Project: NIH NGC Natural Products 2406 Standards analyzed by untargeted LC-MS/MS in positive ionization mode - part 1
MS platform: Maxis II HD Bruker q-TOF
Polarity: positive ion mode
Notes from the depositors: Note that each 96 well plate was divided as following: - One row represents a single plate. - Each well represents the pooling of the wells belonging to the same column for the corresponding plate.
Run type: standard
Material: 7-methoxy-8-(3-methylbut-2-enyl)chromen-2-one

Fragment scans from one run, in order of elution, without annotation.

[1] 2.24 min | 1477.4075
331.0814, 100 | 332.0845, 17 | 333.0864, 3 | 493.1338, 60 | 494.1367, 13 |
495.1394, 2

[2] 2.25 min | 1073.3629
197.0440, 2 | 298.0475, 1 | 316.0597, 3 | 331.0086, 1 | 331.0813, 100 |
332.0848, 15 | 333.0765, 1 | 493.1354, 33 | 494.1378, 7

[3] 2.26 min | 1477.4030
331.0812, 100 | 332.0845, 18 | 333.0870, 3 | 493.1343, 45 | 494.1369, 11 |
495.1386, 2

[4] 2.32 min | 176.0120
72.9404, 6 | 72.9921, 6 | 74.9768, 6 | 77.0001, 5 | 77.9889, 15 |
86.0045, 48 | 86.1193, 3 | 86.9910, 10 | 89.0020, 3 | 95.0090, 100 |
95.0876, 2 | 95.9984, 14 | 97.0009, 2 | 97.9943, 3 | 98.9930, 2 |
104.0150, 44 | 107.0652, 4 | 107.9910, 5 | 110.0297, 4 | 116.0052, 32 |
116.1502, 4 | 118.9454, 3 | 118.9911, 8 | 125.0093, 7 | 146.0091, 9

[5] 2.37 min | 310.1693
74.9311, 7 | 91.0537, 19 | 94.0359, 7 | 104.0256, 7 | 105.0674, 25 |
107.0847, 14 | 115.0509, 13 | 117.0701, 17 | 119.0273, 7 | 119.0524, 31 |
123.0485, 15 | 127.0570, 9 | 133.0631, 12 | 135.0385, 8 | 135.0810, 59 |
146.0367, 7 | 147.0437, 11 | 150.0293, 7 | 152.0448, 12 | 152.9936, 8 |
155.0824, 8 | 157.0299, 8 | 163.0756, 28 | 164.0443, 7 | 165.0490, 7 |
175.0396, 10 | 179.0685, 12 | 188.9684, 7 | 190.1965, 8 | 207.0645, 28 |
214.0918, 7 | 225.0129, 7 | 243.1023, 35 | 251.0913, 100 | 261.1255, 14 |
262.1166, 7

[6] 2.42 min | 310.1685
77.0437, 9 | 79.0541, 44 | 83.0480, 13 | 91.0522, 51 | 95.0502, 12 |
105.0701, 33 | 107.0874, 82 | 108.0872, 14 | 111.0449, 12 | 119.0480, 12 |
123.0448, 9 | 132.0132, 9 | 135.0517, 13 | 135.0811, 100 | 136.0841, 12 |
139.9194, 17 | 148.0545, 14 | 148.9964, 10 | 151.0401, 11 | 151.0853, 10 |
153.0680, 16 | 154.9418, 25 | 163.0769, 64 | 167.0875, 13 | 172.9553, 17 |
175.0328, 24 | 179.0728, 9 | 201.0882, 13 | 207.0692, 16 | 213.0564, 12 |
215.1164, 12 | 225.0967, 9 | 243.1024, 65 | 251.0939, 60 | 261.1078, 47 |
262.1046, 12

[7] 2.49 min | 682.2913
91.0543, 2 | 119.0504, 12 | 145.0301, 9 | 146.0303, 2 | 147.0440, 19 |
148.0535, 2 | 151.0732, 1 | 175.0403, 10 | 176.0448, 2 | 177.0545, 23 |
178.0628, 2 | 179.0468, 1 | 179.0728, 9 | 179.1339, 1 | 180.0699, 3 |
207.0661, 26 | 208.0716, 4 | 221.0818, 100 | 222.0852, 9 | 272.7860, 1 |
403.1328, 3 | 553.1256, 1 | 623.1278, 1 | 623.2155, 27 | 624.2182, 8 |
625.2387, 1 | 682.2842, 47

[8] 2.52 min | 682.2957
119.0502, 10 | 120.0519, 2 | 145.0288, 8 | 147.0450, 16 | 148.0482, 4 |
151.0797, 2 | 175.0401, 14 | 176.0426, 1 | 177.0552, 25 | 178.0590, 3 |
179.0736, 7 | 206.0579, 2 | 207.0657, 35 | 221.0174, 1 | 221.0817, 100 |
222.0858, 7 | 225.0734, 1 | 403.1415, 5 | 623.2123, 26 | 624.2216, 7 |
682.2882, 48

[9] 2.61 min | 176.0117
72.9953, 3 | 77.0002, 2 | 77.9881, 2 | 79.0208, 2 | 86.0044, 30 |
86.9929, 13 | 87.9948, 2 | 90.0012, 5 | 94.9553, 2 | 95.0093, 100 |
95.0931, 2 | 95.1236, 2 | 96.0016, 19 | 104.0150, 19 | 107.0010, 2 |
107.0788, 3 | 107.9887, 2 | 116.0060, 15 | 116.9948, 2 | 118.9479, 1 |
118.9923, 2 | 125.0116, 8 | 126.0107, 1 | 137.0003, 2 | 146.0026, 3 |
147.0043, 2

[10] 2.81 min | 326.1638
91.0540, 6 | 103.0533, 4 | 115.0530, 12 | 117.0694, 8 | 127.0547, 3 |
128.0621, 4 | 131.0500, 66 | 132.0532, 11 | 145.0673, 7 | 147.0461, 5 |
155.0534, 5 | 158.0393, 3 | 159.0454, 15 | 161.0633, 10 | 162.0690, 4 |
173.0603, 7 | 175.0382, 4 | 177.0653, 3 | 187.0000, 8 | 187.0347, 4 |
188.9189, 4 | 189.0563, 100 | 190.0603, 13 | 194.0091, 4 | 201.0562, 8 |
203.0704, 10 | 212.0492, 5 | 214.0633, 3 | 218.0489, 5 | 227.0686, 8 |
232.8811, 3 | 233.0829, 46 | 234.0811, 7 | 243.1021, 21 | 259.1007, 3 |
275.1337, 6

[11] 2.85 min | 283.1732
79.0534, 22 | 95.0819, 11 | 105.0522, 16 | 105.0713, 37 | 111.0837, 12 |
115.0503, 41 | 116.0665, 13 | 118.0785, 14 | 119.0851, 29 | 120.0898, 15 |
128.0609, 12 | 129.0707, 28 | 130.0777, 57 | 131.0514, 17 | 131.0833, 49 |
143.0859, 46 | 144.0931, 33 | 145.1020, 40 | 146.0879, 14 | 157.1039, 100 |
159.1183, 59 | 165.0710, 15 | 167.0809, 25 | 170.1107, 17 | 172.1219, 13 |
173.1016, 13 | 173.1344, 22 | 178.0781, 11 | 181.1035, 12 | 185.1322, 23 |
195.1083, 23 | 209.1256, 13 | 211.1423, 13 | 223.1159, 13 | 235.0959, 15 |
283.1762, 29

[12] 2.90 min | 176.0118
71.0079, 2 | 74.9757, 3 | 76.9991, 14 | 77.9880, 4 | 78.9776, 5 |
79.0207, 1 | 81.0162, 2 | 83.0187, 2 | 86.0042, 32 | 86.9947, 11 |
92.0584, 2 | 95.0098, 100 | 95.1138, 2 | 95.9982, 4 | 97.0056, 2 |
100.9825, 2 | 103.9924, 2 | 104.0144, 18 | 107.9832, 2 | 113.0156, 2 |
116.0067, 23 | 116.9949, 2 | 118.9482, 2 | 118.9892, 2 | 119.9201, 1 |
125.0120, 6 | 134.9805, 2 | 136.9424, 3 | 137.1501, 2 | 146.0081, 10 |
152.9898, 1

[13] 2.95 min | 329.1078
79.0175, 2 | 79.0485, 2 | 80.0453, 2 | 87.0280, 2 | 91.0548, 2 |
95.0392, 2 | 96.0586, 3 | 99.0445, 3 | 105.0356, 2 | 121.0300, 2 |
122.0384, 4 | 123.0096, 2 | 123.0441, 2 | 125.0217, 6 | 135.0439, 10 |
137.0213, 2 | 138.0342, 2 | 139.0382, 3 | 147.0438, 16 | 149.0241, 2 |
150.0285, 2 | 159.0036, 2 | 163.0421, 10 | 165.0038, 2 | 170.9102, 2 |
181.0476, 2 | 182.0543, 2 | 191.0339, 4 | 209.0167, 7 | 209.0451, 100 |
210.0458, 5 | 223.0734, 2 | 230.9695, 5 | 252.2362, 2 | 287.0900, 4 |
311.0540, 2

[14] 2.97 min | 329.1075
77.0391, 2 | 83.0114, 2 | 85.0289, 2 | 92.0249, 2 | 94.0410, 2 |
95.0135, 3 | 95.0491, 2 | 104.0251, 2 | 105.0390, 9 | 107.0443, 2 |
108.0180, 2 | 119.0480, 3 | 122.0353, 2 | 124.0505, 3 | 127.0408, 2 |
133.0256, 3 | 134.0306, 3 | 135.0413, 13 | 138.0645, 2 | 147.0441, 15 |
149.0220, 5 | 152.0485, 6 | 153.0515, 6 | 154.0708, 2 | 163.0385, 15 |
165.0177, 2 | 168.9174, 2 | 177.8809, 2 | 181.0560, 8 | 191.0334, 6 |
209.0456, 100 | 209.0985, 2 | 210.0517, 3 | 226.2139, 2 | 293.0871, 3 |
311.0937, 3

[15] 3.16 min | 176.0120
70.9814, 3 | 72.9958, 3 | 76.9994, 3 | 77.9931, 4 | 78.9786, 3 |
86.0034, 29 | 86.0439, 2 | 86.9924, 3 | 95.0092, 100 | 96.0032, 15 |
96.9993, 3 | 97.9978, 4 | 99.0072, 2 | 99.9913, 3 | 102.9558, 2 |
104.0136, 41 | 105.0148, 5 | 107.0026, 6 | 108.0109, 2 | 109.9872, 5 |
116.0054, 20 | 116.9978, 3 | 123.0153, 2 | 125.0094, 9 | 128.1218, 1 |
138.9743, 1 | 146.0049, 12 | 156.9846, 5

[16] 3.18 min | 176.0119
76.9995, 30 | 77.9861, 15 | 78.9840, 7 | 79.0211, 5 | 86.0040, 67 |
86.9936, 22 | 94.9811, 6 | 95.0082, 100 | 95.0366, 7 | 95.9989, 16 |
100.0214, 5 | 102.9560, 3 | 103.9949, 2 | 104.0155, 64 | 105.0150, 5 |
107.0015, 4 | 108.0114, 9 | 116.0056, 17 | 117.0060, 8 | 125.0094, 13 |
129.0109, 7 | 134.9786, 3 | 136.9546, 4 | 137.0014, 3 | 137.9272, 2 |
146.0066, 24

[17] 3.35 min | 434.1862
83.0483, 6 | 107.0492, 1 | 145.0301, 2 | 147.0434, 2 | 159.0414, 2 |
160.0098, 1 | 167.1033, 1 | 173.0270, 1 | 175.0370, 16 | 176.0408, 2 |
188.0083, 2 | 201.0203, 2 | 201.0522, 1 | 203.0328, 12 | 204.0370, 1 |
215.0338, 3 | 216.0444, 3 | 217.0478, 2 | 217.0900, 1 | 218.0189, 5 |
230.0195, 2 | 230.9721, 1 | 231.0279, 100 | 232.0309, 13 | 233.0415, 9 |
245.0433, 1 | 257.0742, 2 | 299.0930, 9 | 300.0918, 2 | 317.0984, 2 |
399.1013, 2 | 399.1384, 7

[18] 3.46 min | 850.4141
81.0369, 3 | 85.0662, 3 | 92.0555, 2 | 107.0865, 3 | 111.0466, 3 |
119.0857, 47 | 120.0935, 5 | 129.0547, 9 | 135.0815, 21 | 136.0829, 2 |
169.1235, 7 | 175.0347, 3 | 203.0413, 4 | 215.0343, 3 | 216.0454, 2 |
231.0286, 100 | 232.0336, 18 | 233.0424, 24 | 234.0538, 3 | 271.0918, 3 |
281.1446, 5 | 299.0930, 21 | 303.1284, 2 | 317.1074, 7 | 329.0353, 2 |
401.1617, 39 | 402.1649, 6 | 415.2136, 27 | 416.2144, 2 | 417.2155, 4 |
419.1731, 17 | 420.1671, 2 | 437.1904, 16 | 438.2009, 2 | 612.2933, 2 |
807.9848, 2

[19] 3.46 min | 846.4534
85.0672, 6 | 107.0843, 8 | 108.0902, 3 | 111.0431, 15 | 118.0076, 5 |
119.0447, 4 | 119.0859, 100 | 120.0922, 6 | 129.0553, 4 | 135.0802, 35 |
145.0459, 3 | 147.0593, 3 | 169.0972, 3 | 177.0523, 3 | 205.1240, 3 |
220.0904, 3 | 223.0057, 4 | 227.0718, 3 | 231.0195, 5 | 281.1391, 10 |
282.0407, 3 | 340.1089, 3 | 396.2173, 3 | 415.1273, 6 | 415.2098, 45 |
416.2105, 9 | 428.2302, 6 | 438.2076, 3 | 441.1050, 2 | 441.1672, 7 |
457.1355, 5 | 505.1903, 3 | 517.1319, 3 | 585.0374, 4 | 692.9971, 3 |
808.0070, 4

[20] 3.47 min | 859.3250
141.0238, 4 | 168.0246, 7 | 169.1484, 2 | 187.1332, 2 | 199.0821, 2 |
201.0250, 2 | 209.1142, 4 | 221.0417, 4 | 235.0900, 3 | 238.9943, 18 |
245.0731, 2 | 249.0826, 5 | 254.0140, 10 | 257.0129, 4 | 262.0400, 3 |
273.1107, 3 | 277.1093, 4 | 320.1931, 4 | 339.0800, 3 | 340.0943, 3 |
363.9681, 4 | 369.6950, 3 | 389.1602, 2 | 404.1403, 4 | 411.1473, 5 |
423.1671, 2 | 435.1981, 2 | 441.1517, 100 | 442.1582, 23 | 451.1196, 3 |
453.2724, 2 | 469.2168, 3 | 470.1120, 3 | 471.2995, 4 | 473.1830, 4 |
767.3221, 3

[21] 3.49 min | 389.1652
85.0648, 24 | 95.0603, 6 | 139.0369, 6 | 139.9735, 6 | 147.0547, 14 |
149.0589, 9 | 154.9442, 5 | 159.0488, 7 | 167.0754, 13 | 169.1232, 14 |
177.0192, 10 | 187.1331, 100 | 189.0218, 8 | 203.0312, 36 | 207.0226, 11 |
207.0728, 8 | 209.1202, 8 | 219.0710, 6 | 231.0631, 61 | 232.0683, 8 |
237.0837, 6 | 247.0626, 8 | 249.0773, 28 | 267.1363, 5 | 273.1113, 31 |
273.1565, 5 | 286.9938, 7 | 287.0924, 18 | 287.1324, 30 | 288.1327, 8 |
305.1117, 5 | 329.1770, 74 | 330.1793, 13 | 360.0877, 6 | 370.1619, 6 |
371.1820, 19

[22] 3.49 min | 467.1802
79.0221, 5 | 85.0643, 31 | 86.0667, 2 | 103.0747, 5 | 105.0850, 2 |
121.0782, 2 | 159.0296, 3 | 169.1231, 20 | 187.1330, 100 | 188.1382, 1 |
189.1436, 2 | 190.0567, 2 | 199.0396, 1 | 201.0159, 2 | 203.0337, 26 |
204.0390, 4 | 245.0842, 1 | 247.0547, 2 | 250.0497, 2 | 269.0874, 2 |
273.1122, 3 | 283.1991, 1 | 287.0916, 14 | 287.2464, 1 | 288.0900, 3 |
305.1140, 2 | 327.1217, 2 | 329.1738, 1 | 331.1203, 2 | 338.0076, 1 |
349.1343, 2 | 371.1443, 5 | 373.1376, 2 | 389.1607, 92 | 390.1642, 21 |
405.0873, 1

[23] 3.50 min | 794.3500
85.0665, 27 | 86.0708, 15 | 155.1050, 6 | 169.1195, 9 | 187.0995, 6 |
187.1372, 62 | 188.1403, 8 | 201.0223, 9 | 203.0721, 6 | 239.2009, 5 |
273.1160, 8 | 287.0826, 6 | 288.1003, 6 | 310.0338, 5 | 329.1297, 6 |
330.7138, 5 | 332.6950, 6 | 341.1215, 7 | 371.1564, 16 | 374.3330, 11 |
389.1595, 100 | 390.1607, 10 | 391.1648, 4 | 397.2083, 8 | 405.2680, 4 |
428.2627, 5 | 437.1737, 6 | 441.1510, 10 | 482.7333, 9 | 534.3262, 4 |
553.0703, 6 | 657.2445, 4 | 665.1625, 4 | 675.1927, 6 | 740.2053, 4

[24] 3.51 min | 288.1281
90.9016, 9 | 119.0507, 8 | 129.0351, 17 | 131.0489, 35 | 147.0437, 72 |
153.9006, 10 | 175.0371, 5 | 203.0348, 100 | 204.0389, 18 | 229.0639, 10 |
270.9231, 8

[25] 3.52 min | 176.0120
76.9990, 16 | 79.0200, 5 | 86.0043, 59 | 86.9968, 11 | 87.9962, 5 |
90.9029, 3 | 94.9815, 5 | 95.0096, 100 | 95.9976, 6 | 97.1161, 2 |
104.0134, 51 | 105.0062, 5 | 106.9967, 6 | 116.0057, 33 | 116.9962, 6 |
138.9678, 4 | 146.0084, 11

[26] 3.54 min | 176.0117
72.9911, 4 | 76.9996, 13 | 78.9864, 5 | 86.0045, 36 | 86.9946, 14 |
94.9872, 4 | 95.0095, 100 | 96.0030, 7 | 102.9470, 3 | 104.0150, 54 |
109.0295, 6 | 109.9919, 5 | 116.0039, 16 | 120.9578, 4 | 138.9739, 4 |
146.0061, 17

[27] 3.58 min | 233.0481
71.0063, 5 | 77.0066, 1 | 78.0469, 3 | 80.0244, 1 | 88.0319, 1 |
89.0390, 2 | 95.0127, 2 | 105.0350, 5 | 106.0413, 4 | 107.0407, 2 |
116.0242, 6 | 131.0483, 1 | 133.0297, 1 | 133.8257, 1 | 134.0377, 11 |
135.0409, 5 | 139.0050, 4 | 144.0210, 5 | 145.0136, 1 | 145.0362, 2 |
147.0442, 3 | 157.0154, 1 | 161.0283, 2 | 162.0330, 12 | 163.0359, 2 |
172.0170, 12 | 173.0245, 14 | 189.0189, 2 | 190.0258, 8 | 191.0255, 3 |
217.9092, 2 | 217.9816, 1 | 218.0215, 100 | 219.0008, 1 | 219.0245, 5 |
233.0456, 33

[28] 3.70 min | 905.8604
147.0471, 4 | 179.0338, 100 | 180.0375, 9 | 197.0424, 7 | 227.0687, 3 |
257.0733, 4 | 299.0943, 33 | 300.0939, 7 | 318.0662, 7 | 318.7573, 3 |
327.0724, 5 | 355.0518, 4 | 355.1031, 2 | 355.1560, 20 | 356.1603, 4 |
357.0637, 6 | 361.0539, 4 | 375.0718, 5 | 391.0831, 3 | 411.1169, 4 |
427.1104, 6 | 429.1264, 9 | 447.1367, 8 | 503.0997, 2 | 517.1586, 4 |
523.1647, 4 | 551.2034, 7 | 551.7090, 3 | 691.1978, 6 | 692.1897, 2 |
693.1697, 3 | 709.1965, 6 | 747.2450, 10 | 748.2534, 8 | 765.2573, 14 |
766.2659, 9

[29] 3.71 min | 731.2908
83.0494, 7 | 161.0595, 4 | 164.1101, 5 | 175.1391, 11 | 179.0378, 9 |
189.0568, 4 | 191.1782, 5 | 211.1398, 3 | 227.0716, 61 | 231.0635, 3 |
299.0930, 4 | 300.1004, 6 | 321.0777, 8 | 327.0650, 8 | 343.2343, 4 |
345.2412, 5 | 377.1376, 100 | 378.1374, 17 | 392.0969, 7 | 461.0351, 5 |
505.2117, 6 | 569.1434, 4 | 618.3163, 3 | 691.1990, 6 | 694.0562, 7 |
713.2178, 5

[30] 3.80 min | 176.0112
76.9948, 8 | 77.0397, 2 | 77.9904, 7 | 79.8707, 3 | 80.0121, 4 |
85.9894, 5 | 86.0040, 26 | 86.9938, 16 | 95.0098, 100 | 96.0034, 18 |
102.9587, 4 | 104.0163, 56 | 105.0141, 7 | 107.0001, 15 | 110.0144, 5 |
116.0069, 24 | 117.9986, 6 | 125.0106, 14 | 129.9919, 5 | 137.0031, 12 |
145.9841, 6 | 146.0080, 5

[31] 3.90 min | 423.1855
79.0539, 10 | 99.8927, 3 | 107.0499, 54 | 109.0597, 3 | 131.0520, 6 |
135.0811, 2 | 149.0593, 4 | 159.0856, 3 | 169.1062, 3 | 177.0212, 8 |
184.0604, 2 | 195.0284, 5 | 197.0600, 3 | 201.0503, 5 | 203.0236, 3 |
219.0702, 11 | 220.0676, 3 | 231.1071, 5 | 245.0809, 3 | 246.0975, 3 |
257.1156, 4 | 275.1281, 100 | 275.2901, 2 | 276.1315, 4 | 277.1518, 3 |
289.0832, 3 | 307.0982, 9 | 310.9997, 4 | 311.0565, 71 | 312.0578, 15 |
325.0758, 3 | 363.1625, 32 | 364.1777, 3 | 367.1228, 7 | 405.1735, 7 |
406.1585, 3

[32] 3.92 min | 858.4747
275.1295, 2 | 287.1293, 5 | 329.1751, 16 | 330.1778, 3 | 371.1867, 4 |
389.1977, 100 | 390.2010, 17 | 391.1991, 1

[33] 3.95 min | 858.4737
231.0678, 1 | 273.1130, 2 | 275.1310, 2 | 287.1289, 5 | 288.1342, 1 |
329.1765, 20 | 330.1769, 2 | 371.1879, 4 | 372.1851, 1 | 389.1975, 100 |
390.2020, 18 | 391.2204, 1 | 421.2202, 2

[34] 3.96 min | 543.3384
71.0129, 15 | 81.0718, 33 | 97.0678, 16 | 137.1289, 16 | 177.0174, 14 |
191.1071, 27 | 214.7842, 27 | 219.0650, 20 | 225.7499, 16 | 231.0629, 18 |
233.0871, 30 | 245.1329, 16 | 247.1351, 20 | 251.0673, 13 | 255.1095, 17 |
270.1610, 16 | 275.1307, 71 | 285.1388, 18 | 287.1325, 32 | 301.1509, 17 |
315.1301, 12 | 317.1288, 33 | 329.1824, 49 | 335.1534, 16 | 336.1608, 23 |
371.0739, 13 | 371.1805, 18 | 372.1461, 13 | 383.1832, 27 | 389.1974, 74 |
407.2075, 100 | 415.2311, 12 | 428.1468, 13 | 507.3266, 31 | 525.3248, 41 |
543.3373, 40

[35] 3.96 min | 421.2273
85.0238, 5 | 107.0491, 13 | 135.0897, 5 | 179.0304, 4 | 189.0158, 5 |
191.0841, 4 | 207.0255, 7 | 213.0565, 4 | 218.0921, 5 | 231.0701, 17 |
245.0827, 7 | 249.0756, 12 | 249.2364, 4 | 259.0992, 5 | 262.9478, 5 |
263.0889, 9 | 273.1142, 32 | 274.1181, 8 | 283.9762, 4 | 287.1283, 54 |
288.0165, 4 | 288.1204, 8 | 305.1396, 15 | 311.0661, 5 | 315.1220, 13 |
319.1523, 4 | 329.1741, 43 | 330.1845, 5 | 332.0919, 4 | 347.1231, 4 |
371.1881, 26 | 389.1213, 5 | 389.1984, 100 | 390.1597, 4 | 390.1985, 15 |
421.2223, 8

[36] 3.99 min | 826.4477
107.0487, 11 | 195.0237, 2 | 219.0667, 2 | 231.0639, 3 | 231.1740, 2 |
248.1684, 1 | 273.1125, 6 | 275.0750, 2 | 275.1276, 16 | 276.1320, 3 |
287.1279, 25 | 314.0559, 1 | 327.1702, 1 | 329.1747, 63 | 330.1832, 3 |
338.0787, 2 | 362.4146, 3 | 363.1614, 8 | 364.1642, 2 | 371.1884, 17 |
372.1971, 3 | 385.1814, 1 | 387.1242, 1 | 388.4109, 1 | 388.8594, 2 |
389.1365, 2 | 389.1966, 100 | 390.2037, 16 | 391.1891, 5 | 393.1924, 2 |
405.1689, 4 | 419.2039, 2 | 421.2268, 4 | 422.8969, 3 | 423.1806, 24 |
424.1985, 2

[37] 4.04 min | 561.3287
79.0553, 1 | 107.0499, 8 | 165.0178, 6 | 175.0022, 1 | 177.0187, 19 |
178.0222, 2 | 183.0312, 3 | 191.0696, 1 | 193.0154, 1 | 195.0301, 17 |
196.0297, 1 | 215.0694, 1 | 221.0815, 18 | 222.0851, 3 | 233.0811, 100 |
234.0839, 11 | 247.0592, 3 | 253.0499, 5 | 271.0614, 2 | 287.1319, 1 |
289.1440, 49 | 290.1484, 6 | 309.1128, 25 | 310.1144, 3 | 345.2055, 1 |
351.1235, 19 | 352.1283, 4 | 357.2026, 1 | 369.1342, 40 | 370.1386, 5 |
413.2748, 2 | 493.2637, 3

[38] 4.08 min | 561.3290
103.0383, 25 | 105.0437, 11 | 107.0476, 22 | 128.1406, 5 | 135.0836, 10 |
147.0649, 6 | 166.0216, 6 | 177.0218, 34 | 191.0024, 5 | 191.0728, 6 |
193.0143, 5 | 195.0283, 22 | 203.0686, 5 | 221.0804, 34 | 233.0799, 100 |
234.0767, 10 | 235.1219, 10 | 247.2064, 8 | 253.0545, 8 | 254.0432, 6 |
271.0557, 9 | 289.1448, 58 | 291.2358, 11 | 293.2507, 5 | 309.1148, 31 |
310.0966, 6 | 317.1422, 6 | 351.1196, 10 | 352.1316, 9 | 353.2000, 5 |
369.1375, 39 | 370.1394, 5 | 372.2177, 6 | 417.2253, 9 | 418.2141, 7 |
544.3657, 5

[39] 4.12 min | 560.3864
85.1041, 24 | 103.0393, 100 | 119.0495, 11 | 121.0662, 36 | 121.1010, 9 |
131.0471, 8 | 131.0722, 32 | 133.0911, 21 | 135.0793, 11 | 135.8257, 9 |
147.0753, 24 | 163.1396, 9 | 165.0904, 27 | 173.2011, 12 | 175.0202, 13 |
175.0978, 23 | 176.9936, 9 | 178.1260, 14 | 195.0320, 8 | 209.1171, 19 |
233.0811, 44 | 235.1150, 16 | 247.2120, 18 | 248.2097, 11 | 252.0969, 8 |
275.2220, 8 | 285.1726, 27 | 289.1512, 10 | 291.2338, 76 | 292.2354, 17 |
359.2108, 10 | 369.1337, 12 | 371.2116, 10 | 417.2148, 40 | 543.3502, 24 |
560.3821, 77

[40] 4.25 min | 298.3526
71.0772, 8 | 105.0457, 7 | 138.0759, 11 | 187.0502, 8 | 193.9663, 8 |
203.1745, 2 | 298.3501, 100
